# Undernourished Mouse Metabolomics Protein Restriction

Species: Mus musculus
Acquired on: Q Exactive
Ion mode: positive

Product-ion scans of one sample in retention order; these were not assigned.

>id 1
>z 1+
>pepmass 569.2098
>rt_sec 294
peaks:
[90.0917,0.06]
[96.0360,0.07]
[258.1866,0.06]
[430.3124,0.07]
[432.2018,0.07]
[492.1525,0.19]
[551.1945,0.13]
[569.2098,1.00]
$$$$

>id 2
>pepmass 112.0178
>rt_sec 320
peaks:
[59.9302,0.02]
[70.0651,0.05]
[79.9964,0.04]
[83.0853,0.04]
[88.0040,0.09]
[89.0017,1.00]
[94.0648,0.02]
[98.0070,0.57]
[101.0113,0.03]
$$$$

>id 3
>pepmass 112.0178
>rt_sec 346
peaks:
[55.0543,0.03]
[59.9303,0.03]
[70.0652,0.03]
[79.9967,0.06]
[83.0853,0.05]
[84.0804,0.02]
[88.0039,0.04]
[89.0017,1.00]
[97.0093,0.04]
[98.0070,0.50]
[107.0123,0.02]
$$$$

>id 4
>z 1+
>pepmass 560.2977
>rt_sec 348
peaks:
[55.0543,0.06]
[67.0543,0.10]
[81.0697,0.07]
[84.9178,0.05]
[91.0542,0.19]
[93.0698,0.08]
[98.9839,0.10]
[105.0697,0.10]
[131.0854,0.12]
[143.0834,0.06]
[153.9313,0.06]
[165.0249,0.06]
[246.8629,0.06]
[419.2792,0.14]
[560.2953,1.00]
$$$$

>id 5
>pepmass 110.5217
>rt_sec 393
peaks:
[72.9369,0.03]
[77.9986,0.16]
[78.9988,0.05]
[87.0039,0.81]
[88.0040,1.00]
[96.0091,0.06]
[97.0093,0.46]
$$$$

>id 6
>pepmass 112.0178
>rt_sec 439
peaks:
[79.9964,0.04]
[83.0854,0.02]
[88.0042,0.07]
[89.0017,1.00]
[97.0094,0.03]
[98.0070,0.50]
[107.0124,0.03]
$$$$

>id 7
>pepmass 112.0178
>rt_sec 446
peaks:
[79.9961,0.05]
[83.0852,0.02]
[88.0040,0.06]
[89.0017,1.00]
[97.0094,0.05]
[98.0070,0.54]
$$$$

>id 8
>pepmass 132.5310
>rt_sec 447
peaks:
[69.0696,0.03]
[79.9961,0.05]
[86.0962,0.49]
[87.0994,0.04]
[88.0040,0.12]
[88.0214,0.08]
[89.0017,1.00]
[97.0093,0.11]
[98.0070,0.85]
[100.0133,0.02]
[101.0108,0.04]
[107.0123,0.05]
[115.9636,0.02]
[117.9592,0.14]
[118.9670,0.07]
$$$$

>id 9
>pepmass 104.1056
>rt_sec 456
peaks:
[58.0218,0.05]
[58.0652,0.13]
[60.0809,0.14]
[73.0545,0.05]
[74.9366,0.05]
[104.1066,1.00]
$$$$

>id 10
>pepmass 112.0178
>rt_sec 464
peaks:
[59.9302,0.02]
[79.9963,0.05]
[88.0040,0.06]
[89.0017,1.00]
[97.0092,0.04]
[98.0070,0.51]
[107.0120,0.02]
$$$$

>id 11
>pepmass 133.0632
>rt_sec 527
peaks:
[59.9304,0.03]
[65.0260,0.13]
[79.9963,0.04]
[86.0963,0.04]
[87.0996,0.13]
[88.0213,0.17]
[89.0017,1.00]
[90.0004,0.27]
[91.0543,0.03]
[92.0367,0.05]
[93.0446,0.03]
[98.0071,0.53]
[99.0057,0.20]
[101.0107,0.06]
[105.0697,0.04]
[106.0524,0.06]
[107.0119,0.04]
[110.0161,0.03]
[117.9592,0.13]
[118.9672,0.06]
[119.9571,0.03]
[133.0632,0.39]
$$$$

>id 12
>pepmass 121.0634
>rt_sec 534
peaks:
[80.0367,0.03]
[81.0446,1.00]
[93.0696,0.02]
[106.0398,0.03]
[121.0633,0.56]
$$$$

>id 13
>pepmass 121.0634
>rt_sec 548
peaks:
[80.0367,0.03]
[81.0445,1.00]
[93.0697,0.03]
[106.0398,0.03]
[121.0632,0.68]
$$$$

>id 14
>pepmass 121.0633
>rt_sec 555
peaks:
[80.0367,0.03]
[81.0445,1.00]
[93.0697,0.03]
[106.0399,0.03]
[121.0633,0.63]
$$$$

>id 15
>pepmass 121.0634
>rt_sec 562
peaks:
[80.0367,0.03]
[81.0446,1.00]
[93.0695,0.03]
[94.0522,0.02]
[106.0397,0.02]
[121.0633,0.64]
$$$$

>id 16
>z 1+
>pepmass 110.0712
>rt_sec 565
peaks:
[54.0340,0.13]
[56.0496,0.06]
[67.0291,0.07]
[68.0133,0.04]
[68.0495,0.19]
[69.0447,0.76]
[81.0446,0.36]
[82.0527,0.03]
[82.0656,0.02]
[83.0602,0.13]
[87.0041,0.03]
[93.0448,0.05]
[95.0603,0.05]
[110.0714,1.00]
$$$$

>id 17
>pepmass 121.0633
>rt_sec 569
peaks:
[80.0367,0.03]
[81.0446,1.00]
[93.0697,0.03]
[106.0397,0.02]
[121.0633,0.66]
$$$$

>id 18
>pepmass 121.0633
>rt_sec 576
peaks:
[80.0368,0.03]
[81.0445,1.00]
[93.0698,0.03]
[106.0396,0.03]
[121.0632,0.62]
$$$$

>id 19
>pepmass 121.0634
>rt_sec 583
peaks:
[54.0339,0.02]
[79.0540,0.02]
[80.0368,0.03]
[81.0446,1.00]
[93.0697,0.02]
[106.0396,0.02]
[121.0633,0.63]
$$$$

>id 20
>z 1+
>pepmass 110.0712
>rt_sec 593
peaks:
[54.0340,0.17]
[56.0497,0.06]
[67.0291,0.10]
[68.0131,0.03]
[68.0494,0.20]
[69.0447,1.00]
[81.0445,0.54]
[82.0527,0.04]
[83.0601,0.14]
[93.0450,0.05]
[95.0605,0.06]
[110.0715,0.98]
$$$$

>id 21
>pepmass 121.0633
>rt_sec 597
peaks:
[79.0540,0.02]
[80.0366,0.03]
[81.0445,1.00]
[93.0696,0.04]
[106.0396,0.03]
[121.0632,0.67]
$$$$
